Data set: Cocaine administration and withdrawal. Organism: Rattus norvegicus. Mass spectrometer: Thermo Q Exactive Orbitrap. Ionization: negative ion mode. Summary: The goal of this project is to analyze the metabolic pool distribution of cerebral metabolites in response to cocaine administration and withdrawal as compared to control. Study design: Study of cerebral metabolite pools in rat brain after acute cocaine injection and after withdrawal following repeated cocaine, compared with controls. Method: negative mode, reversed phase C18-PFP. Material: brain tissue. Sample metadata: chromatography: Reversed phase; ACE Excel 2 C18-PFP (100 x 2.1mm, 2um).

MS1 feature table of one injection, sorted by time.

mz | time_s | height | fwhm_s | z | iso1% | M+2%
691.0 | 370 | 8.5e3 | 6 | - | - | -
382.5 | 370 | 7.9e3 | 4 | - | - | -
305.4 | 371 | 3.9e4 | 3 | 1 | 30 | -
916.2 | 371 | 3.6e4 | 10 | - | - | -
896.2 | 371 | 3.2e4 | 4 | - | - | -
583.5 | 371 | 3.1e4 | 4 | 1 | 45 | 21
829.6 | 371 | 2.5e4 | 4 | - | - | -
899.3 | 371 | 1.5e4 | 6 | - | - | -
883.3 | 371 | 1.3e4 | 6 | - | - | -
423.3 | 371 | 1.1e4 | 5 | - | - | -
783.5 | 371 | 9.3e3 | 11 | 1 | 74 | -
949.6 | 371 | 7.8e3 | 3 | - | - | -
308.4 | 371 | 7.7e3 | 7 | - | - | -
976.7 | 371 | 7.6e3 | 3 | - | - | -
770.9 | 371 | 6.5e3 | 7 | - | - | -
991.9 | 371 | 5.8e3 | 4 | - | - | -
711.8 | 371 | 5.6e3 | 6 | - | - | -
916.9 | 371 | 2.1e4 | 9 | - | - | -
972.2 | 371 | 1.6e4 | 6 | - | - | -
381.4 | 371 | 1.4e4 | 4 | - | - | -
943.0 | 371 | 1.2e4 | 5 | - | - | -
941.9 | 371 | 1.0e4 | 9 | - | - | -
906.7 | 371 | 8.7e3 | 9 | - | - | -
663.6 | 371 | 8.4e3 | 5 | - | - | -
839.6 | 371 | 8.1e3 | 3 | - | - | -
701.7 | 371 | 8.0e3 | 5 | - | - | -
369.4 | 371 | 7.9e3 | 4 | - | - | -
619.6 | 371 | 7.8e3 | 5 | - | - | -
733.7 | 371 | 7.4e3 | 13 | - | - | -
205.2 | 371 | 6.4e3 | 9 | - | - | -
785.5 | 371 | 6.4e3 | 8 | - | - | -
693.6 | 371 | 6.3e3 | 8 | - | - | -
885.5 | 372 | 2.6e4 | 6 | - | - | -
868.9 | 372 | 2.0e4 | 6 | - | - | -
914.5 | 372 | 2.0e4 | 6 | - | - | -
980.9 | 372 | 1.9e4 | 7 | - | - | -
940.3 | 372 | 1.4e4 | 6 | - | - | -
943.9 | 372 | 1.3e4 | 3 | - | - | -
954.5 | 372 | 1.2e4 | 5 | - | - | -
227.2 | 372 | 1.2e4 | 2 | - | - | -
